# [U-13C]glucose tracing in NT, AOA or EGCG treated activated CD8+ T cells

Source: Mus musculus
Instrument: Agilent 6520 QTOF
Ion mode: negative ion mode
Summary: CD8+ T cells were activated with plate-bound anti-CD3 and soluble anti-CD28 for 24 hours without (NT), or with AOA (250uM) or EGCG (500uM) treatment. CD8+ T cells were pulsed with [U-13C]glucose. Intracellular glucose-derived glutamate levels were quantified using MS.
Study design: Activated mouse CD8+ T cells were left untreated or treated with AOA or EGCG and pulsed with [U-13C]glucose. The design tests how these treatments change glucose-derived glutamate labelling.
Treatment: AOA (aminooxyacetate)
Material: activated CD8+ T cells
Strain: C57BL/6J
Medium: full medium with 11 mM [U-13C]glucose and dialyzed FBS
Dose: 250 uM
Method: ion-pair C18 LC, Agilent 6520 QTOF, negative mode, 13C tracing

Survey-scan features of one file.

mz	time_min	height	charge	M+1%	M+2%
541.985	6.07	1.6e3	-	-	-
881.918	6.07	1.2e3	-	-	-
180.066	6.07	1.6e3	-	-	-
813.935	6.07	1.3e3	-	-	-
473.999	6.07	1.3e3	-	-	-
1303.273	6.07	2.2e3	-	-	-
386.940	6.07	2.2e3	-	-	-
1133.803	6.08	2.7e3	-	-	-
1065.313	6.08	2.7e3	-	-	-
725.375	6.08	2.0e3	-	-	-
1314.103	6.08	1.7e3	-	-	-
1264.764	6.09	1.3e3	-	-	-
793.365	6.09	4.3e3	1	13	-
1506.734	6.09	1.9e3	-	-	-
1178.462	6.09	1.2e3	-	-	-
522.915	6.10	3.0e3	-	-	-
1099.812	6.10	1.9e3	-	-	-
1507.238	6.10	1.6e3	-	-	-
1269.439	6.10	1.4e3	-	-	-
1201.443	6.10	1.3e3	-	-	-
1110.140	6.10	1.3e3	-	-	-
861.353	6.10	4.3e3	-	-	-
1405.254	6.10	1.9e3	1	36	-
181.976	6.10	1.7e3	-	-	-
759.873	6.10	1.5e3	-	-	-
1382.089	6.10	1.3e3	-	-	-
1382.423	6.10	1.1e3	-	-	-
929.345	6.10	4.5e3	-	-	-
997.330	6.10	3.8e3	-	-	-
1065.819	6.10	3.4e3	1	35	-
1099.311	6.10	3.3e3	-	-	-
1167.300	6.10	2.8e3	1	25	-
454.928	6.10	2.5e3	-	-	-
114.990	6.10	2.5e3	-	-	-
1235.790	6.10	1.6e3	-	-	-
1473.245	6.10	1.5e3	1	34	-
1575.226	6.10	1.2e3	1	43	-
1269.275	6.11	2.4e3	1	26	-
1303.278	6.11	2.4e3	1	26	-
318.953	6.11	2.4e3	-	-	-
1031.826	6.11	2.0e3	-	-	-
1439.250	6.11	1.7e3	-	-	-
1337.425	6.11	1.1e3	3	166	-
1133.306	6.11	3.3e3	2	88	-
895.847	6.11	2.1e3	-	-	-
1201.118	6.11	1.5e3	-	-	-
895.348	6.12	4.3e3	-	-	-
1065.319	6.12	3.6e3	-	-	-
963.334	6.12	3.4e3	2	59	-
1031.322	6.12	3.4e3	1	23	-
1371.262	6.12	2.3e3	-	-	-
1405.759	6.12	1.7e3	1	30	-
1178.126	6.12	1.7e3	1	30	-
690.881	6.12	1.5e3	-	-	-
1473.747	6.12	1.5e3	-	-	-
1405.080	6.12	1.4e3	-	-	-
1359.763	6.12	1.2e3	1	44	-
1370.758	6.12	3.7e3	1	34	-
1540.726	6.12	2.7e3	1	42	-
1235.287	6.12	2.5e3	1	31	-
1269.783	6.12	2.3e3	-	-	-
794.866	6.12	2.3e3	-	-	-
1337.094	6.12	1.5e3	-	-	-
1269.108	6.12	1.4e3	-	-	-
1314.438	6.12	1.4e3	-	-	-
1541.220	6.12	1.2e3	-	-	-
1155.798	6.12	1.2e3	-	-	-
1128.291	6.12	1.2e3	-	-	-
1302.771	6.12	4.5e3	1	35	-
1201.289	6.12	2.8e3	2	98	-
1337.263	6.12	2.3e3	1	28	-
1574.719	6.12	1.6e3	-	-	-
1291.439	6.12	1.5e3	-	-	-
1359.429	6.12	1.5e3	-	-	-
726.877	6.13	2.4e3	-	-	-
1246.450	6.13	1.3e3	-	-	-
1133.459	6.13	1.2e3	-	-	-
1472.738	6.13	3.9e3	-	-	-
1223.453	6.13	1.7e3	-	-	-
1291.773	6.13	1.3e3	-	-	-
1087.476	6.13	1.2e3	-	-	-
827.359	6.14	4.3e3	1	15	-
827.859	6.14	2.1e3	-	-	-
1246.115	6.14	1.8e3	1	30	-
1155.464	6.14	1.6e3	-	-	-
1223.787	6.14	1.5e3	-	-	-
1122.768	6.14	1.4e3	-	-	-
1133.132	6.14	1.4e3	-	-	-
1450.073	6.14	1.2e3	-	-	-
759.370	6.14	2.9e3	-	-	-
1438.746	6.14	2.9e3	-	-	-
930.845	6.14	1.6e3	-	-	-
1427.407	6.14	1.2e3	-	-	-
1269.287	6.17	1.9e3	-	-	-
958.329	6.18	1.2e3	2	97	-
895.368	6.18	3.2e3	-	-	-
890.352	6.18	1.4e3	-	-	-
1473.769	6.18	1.3e3	-	-	-
924.841	6.18	1.2e3	-	-	-
1065.335	6.18	2.7e3	-	-	-
